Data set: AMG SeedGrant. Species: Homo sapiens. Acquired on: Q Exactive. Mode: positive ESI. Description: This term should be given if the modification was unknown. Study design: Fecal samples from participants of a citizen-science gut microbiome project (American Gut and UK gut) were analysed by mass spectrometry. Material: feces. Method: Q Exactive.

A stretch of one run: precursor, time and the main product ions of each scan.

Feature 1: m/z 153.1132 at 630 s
83.061 2
84.056 1
85.077 6
89.003 1
95.061 17
98.008 2
109.076 3
110.072 11
111.068 2
111.080 13
111.092 22
112.087 100
113.095 2
126.103 2
135.079 2
136.087 35
153.113 54

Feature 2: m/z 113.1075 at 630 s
79.055 3
81.058 4
82.066 4
83.061 28
84.081 2
85.040 1
85.076 2
86.061 3
86.080 2
90.001 4
94.066 2
95.061 4
96.045 3
96.081 100
99.006 3
111.092 1
113.107 65

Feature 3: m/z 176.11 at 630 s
82.053 23
93.045 3
94.053 12
95.061 9
96.069 1
108.068 5
109.040 2
120.056 3
134.071 30
135.079 100
136.074 2
148.087 1
149.082 2
149.094 1
153.090 5
161.082 4

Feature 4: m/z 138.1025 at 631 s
80.050 6
81.045 4
81.058 1
82.053 1
82.066 6
83.061 6
84.056 2
84.081 1
94.066 4
95.061 9
96.056 5
96.081 2
97.040 6
97.076 30
98.048 1
98.084 3
108.056 1
109.076 1
110.072 2
111.056 1
111.092 7
121.076 27
138.102 100

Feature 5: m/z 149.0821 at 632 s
81.045 2
83.061 1
85.040 3
86.069 1
95.061 1
107.060 9
108.068 100
109.064 2
109.076 3
121.029 6
121.039 1
122.071 29
140.082 8
149.082 65

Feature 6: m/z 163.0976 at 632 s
81.045 51
82.053 62
83.061 1
95.061 8
97.076 3
98.072 4
105.045 1
107.061 1
119.060 1
120.055 1
121.076 3
122.047 3
122.071 79
123.079 87
136.087 27
140.082 15
146.070 4
163.098 100

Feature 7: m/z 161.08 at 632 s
79.030 13
81.045 1
82.053 1
83.061 1
92.050 3
93.045 23
94.041 1
95.061 6
96.045 6
105.045 1
107.061 4
108.056 3
111.055 3
119.061 7
120.056 76
121.064 29
134.071 17
135.066 3
138.066 8
144.056 2
161.082 100

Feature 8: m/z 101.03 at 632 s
76.040 2
83.025 4
83.050 4
83.061 5
84.045 4
84.069 32
84.081 100
85.053 2
86.084 13

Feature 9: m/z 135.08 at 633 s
81.045 1
82.053 2
83.024 3
84.032 11
93.045 97
94.053 93
95.061 4
108.069 3
135.079 100

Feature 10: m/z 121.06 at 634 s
80.033 1
80.037 4
80.050 4
81.045 88
93.045 2
93.070 1
94.048 2
94.053 1
94.065 4
106.040 5
121.064 100

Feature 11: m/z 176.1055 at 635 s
82.053 21
93.045 4
94.053 13
95.061 8
96.069 1
108.068 5
109.040 1
120.056 3
134.071 32
135.079 100
136.074 3
136.087 1
148.087 1
149.082 3
153.089 4
161.082 4
176.106 86

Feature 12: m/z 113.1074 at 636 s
79.055 4
81.058 4
82.066 4
83.061 33
84.081 3
85.040 1
85.077 3
86.061 3
86.080 2
90.001 3
94.066 1
95.061 4
96.045 3
96.081 100
99.006 4
113.107 65

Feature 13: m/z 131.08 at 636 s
78.999 1
85.076 16
87.005 5
87.045 3
88.005 100
89.940 5
97.010 74
98.048 4
106.015 7
107.951 7
113.964 4
115.964 30
116.972 9
121.966 3
131.081 5

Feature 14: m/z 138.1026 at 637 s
80.050 5
81.045 3
81.058 1
82.053 1
82.066 3
83.061 5
84.056 2
94.066 4
95.061 8
96.056 5
96.081 2
97.040 6
97.076 27
98.084 3
109.076 1
110.071 1
111.056 1
111.092 6
115.050 1
121.076 25
128.951 1
138.102 100

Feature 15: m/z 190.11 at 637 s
80.050 9
85.040 4
107.061 3
108.056 9
110.072 4
111.079 2
122.071 6
124.087 3
136.087 2
148.087 5
148.996 5
149.023 8
149.082 100
150.090 8
163.097 6
167.006 11
173.082 7
190.108 38

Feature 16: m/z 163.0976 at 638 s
81.045 50
82.053 62
83.061 2
95.061 8
97.077 2
98.072 4
108.056 1
110.072 1
120.056 2
121.076 2
122.071 71
123.079 84
136.087 27
140.082 15
146.071 5
163.098 100

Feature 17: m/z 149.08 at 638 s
81.045 5
83.061 2
85.040 8
95.061 1
107.061 10
108.057 15
108.068 100
109.064 2
109.076 5
121.029 5
122.071 36
132.055 2
140.082 10
149.082 83

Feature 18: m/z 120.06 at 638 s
79.030 76
80.037 7
93.045 100
102.910 1

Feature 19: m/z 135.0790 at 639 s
82.053 1
83.025 3
84.032 8
93.045 88
94.053 88
95.061 4
108.068 3
120.056 1
135.079 100

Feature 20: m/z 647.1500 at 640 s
77.062 2
84.885 2
86.061 100
102.078 5
115.076 5
117.091 33
144.102 22
164.980 3
175.132 13
202.144 4
233.174 12
273.964 3
312.701 3

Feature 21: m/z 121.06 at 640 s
80.025 1
80.033 1
80.038 6
80.050 4
81.045 84
93.045 2
94.048 3
94.053 1
94.066 3
95.061 1
106.040 5
121.064 100

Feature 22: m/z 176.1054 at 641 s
82.053 23
83.061 1
93.045 4
94.041 2
94.053 13
95.061 9
108.068 5
109.040 2
120.056 3
134.071 31
135.079 100
136.074 4
149.082 3
153.090 4
161.082 5
176.106 90

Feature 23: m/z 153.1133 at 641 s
85.077 7
95.061 15
97.076 2
109.076 4
110.072 10
111.067 2
111.080 12
111.092 19
112.087 100
113.095 1
126.102 2
136.087 33
153.113 49

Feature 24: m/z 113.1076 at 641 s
79.055 4
81.058 3
82.066 3
83.061 19
84.081 2
85.077 3
86.060 3
90.001 4
94.065 2
95.061 3
96.045 3
96.081 100
99.006 4
113.107 66

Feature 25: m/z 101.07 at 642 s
83.025 4
83.050 1
83.061 4
84.045 3
84.069 18
84.081 77
86.084 8
101.071 100

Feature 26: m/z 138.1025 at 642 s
80.050 6
81.045 3
81.058 1
82.053 1
82.066 4
83.061 5
84.056 2
84.081 1
85.076 1
94.065 4
95.061 10
96.056 4
96.081 3
97.040 4
97.076 29
98.084 3
109.076 2
110.072 2
111.056 1
111.092 6
115.050 1
121.076 25
138.102 100

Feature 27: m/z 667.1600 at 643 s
86.060 6
87.045 5
99.081 7
103.075 5
115.075 15
117.091 100
118.095 3
130.086 45
131.070 56
132.073 4
148.097 5
160.133 22
173.117 4
175.133 40
188.128 18
189.112 5
233.174 41
246.167 5
255.996 4
264.181 4
291.218 5
297.981 4
352.708 4
407.299 5

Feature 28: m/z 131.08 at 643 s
78.999 1
85.077 20
86.061 1
87.004 8
87.092 1
88.005 100
89.941 4
90.056 1
97.010 94
97.085 1
98.048 5
98.084 1
106.015 8
107.951 5
111.021 1
113.964 3
114.055 1
114.112 1
115.964 33
116.972 7
121.967 3
131.081 5

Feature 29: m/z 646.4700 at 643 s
86.061 100
102.078 3
115.076 6
117.091 34
133.844 3
144.102 24
175.133 15
202.143 5
233.175 18
237.900 3
343.092 3
366.344 3
410.853 3
479.151 3

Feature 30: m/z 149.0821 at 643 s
80.050 1
81.045 9
83.061 4
84.056 1
85.040 10
93.045 1
95.061 4
98.037 1
107.061 11
108.057 16
108.068 70
109.064 2
109.076 3
111.044 1
121.029 6
122.071 42
132.055 4
140.082 14
149.082 100

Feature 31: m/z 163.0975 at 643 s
80.050 1
81.045 45
82.053 53
83.061 2
95.061 9
97.076 3
98.072 4
99.056 1
105.045 2
107.061 1
108.056 2
109.076 2
110.072 2
119.061 1
120.056 3
121.076 4
122.047 1
122.071 62
123.079 74
136.087 27
140.082 14
146.071 6
163.098 100

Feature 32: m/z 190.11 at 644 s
80.050 9
81.045 2
84.056 1
85.040 5
107.061 4
108.056 8
110.071 4
111.080 3
122.071 7
124.087 2
136.087 2
147.066 2
148.087 8
148.996 3
149.023 6
149.082 100
150.090 15
163.097 9
167.006 8
173.082 11
190.108 51

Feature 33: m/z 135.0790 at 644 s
81.045 1
82.053 1
83.025 2
84.032 10
93.045 98
94.053 91
95.061 4
108.056 2
108.068 3
120.056 2
135.079 100

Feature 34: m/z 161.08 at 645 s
79.030 11
80.050 1
81.045 1
82.053 2
83.061 1
92.050 3
93.045 21
94.040 1
94.053 1
95.061 6
96.045 6
107.061 5
108.056 3
111.055 3
119.060 6
120.056 63
121.064 28
134.071 20
135.066 3
136.051 2
138.066 5
144.055 2
161.082 100

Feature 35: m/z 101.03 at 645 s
76.040 3
83.024 4
83.050 3
83.061 5
84.045 3
84.069 25
84.081 100
85.053 1
86.084 13

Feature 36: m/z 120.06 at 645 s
79.030 64
80.037 3
93.045 100
111.925 1

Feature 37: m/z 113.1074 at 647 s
79.055 3
81.058 4
82.066 4
83.061 23
84.081 2
85.076 2
86.060 3
86.080 2
90.001 4
94.065 2
95.050 1
95.060 2
96.045 3
96.081 100
99.006 4
111.092 1
113.107 68

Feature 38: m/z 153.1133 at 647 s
83.061 2
85.077 9
89.003 2
95.061 16
109.076 4
110.072 10
111.067 1
111.080 12
111.092 22
112.087 100
126.103 2
136.087 33
153.113 53

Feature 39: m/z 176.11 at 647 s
82.053 19
93.045 5
94.040 2
94.053 12
95.061 8
96.045 2
108.068 5
120.055 2
134.071 32
135.079 100
136.074 5
149.082 4
153.089 2
161.082 4

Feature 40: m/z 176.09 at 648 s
82.053 18
93.045 4
94.040 2
94.053 11
95.061 7
96.045 1
96.068 1
108.068 5
109.040 2
120.056 2
134.071 31
135.079 100
136.074 5
136.087 1
149.082 3
149.094 1
153.089 5
161.082 4
176.093 12

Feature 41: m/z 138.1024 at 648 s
80.050 6
81.045 4
81.058 1
82.053 1
82.066 4
83.061 5
84.056 2
84.081 1
94.065 4
95.061 7
96.056 5
96.081 2
97.040 5
97.076 26
98.048 1
98.084 3
109.076 1
110.071 1
111.056 1
111.092 7
121.040 1
121.076 26
128.951 1
138.102 100

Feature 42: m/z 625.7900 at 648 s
81.032 23
87.045 3
95.019 3
101.097 5
115.076 13
117.091 100
118.095 3
175.133 57
176.137 4
186.124 30
215.145 12
233.174 34
244.167 11
291.216 19
292.220 4
313.201 3

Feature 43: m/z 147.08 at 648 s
79.030 2
105.045 16
105.954 8
106.040 7
106.053 4
107.048 3
107.061 2
120.056 7
123.964 100
147.079 42

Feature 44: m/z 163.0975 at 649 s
81.045 42
82.053 47
83.061 2
95.061 9
97.076 4
98.072 3
105.045 2
107.061 2
108.056 1
109.076 2
110.071 1
119.061 1
120.056 3
121.076 3
122.071 66
123.079 65
136.087 25
140.082 11
146.071 6
163.098 100

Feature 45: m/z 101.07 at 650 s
76.040 1
83.024 3
83.050 2
83.061 3
84.045 4
84.069 17
84.081 78
85.053 1
86.084 8
101.071 100

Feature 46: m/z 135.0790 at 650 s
82.053 1
83.024 3
84.032 11
93.045 93
94.053 92
95.061 2
108.056 1
108.068 2
120.056 1
135.079 100

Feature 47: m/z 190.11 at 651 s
80.050 8
81.045 1
83.061 2
85.040 5
107.061 3
108.056 10
108.063 1
110.071 3
111.079 4
122.071 6
124.087 3
132.055 2
134.071 2
136.087 2
147.066 2
148.074 2
148.087 8
148.996 4
149.023 7
149.082 100
150.090 15
163.098 9
167.006 10
173.082 10
190.108 54

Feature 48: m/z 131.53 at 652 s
78.999 2
85.077 7
86.097 2
88.005 100
91.029 2
97.010 84
100.014 2
106.015 7
111.020 1
115.964 32
116.972 7
121.966 2

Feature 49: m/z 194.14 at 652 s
83.061 9
84.056 2
85.076 18
95.061 9
97.076 4
108.056 2
109.076 12
110.071 22
111.067 2
111.092 31
112.087 50
124.087 6
125.082 3
126.102 3
135.066 7
135.092 6
136.087 61
138.102 4
148.087 8
150.103 7
151.097 18
152.093 8
152.118 18
153.113 49
154.120 6
167.129 6
177.113 79
194.140 100

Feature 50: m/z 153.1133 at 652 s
83.061 2
85.077 8
94.065 1
95.061 15
97.076 1
109.076 4
110.071 10
111.067 2
111.080 10
111.092 21
112.036 1
112.087 100
113.095 1
126.103 2
135.079 1
136.087 33
153.113 53

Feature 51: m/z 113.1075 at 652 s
79.055 4
81.058 3
82.066 3
83.061 32
84.081 2
85.076 3
86.061 3
86.080 2
90.001 4
94.066 3
95.061 4
96.045 2
96.081 100
99.006 6
113.107 69
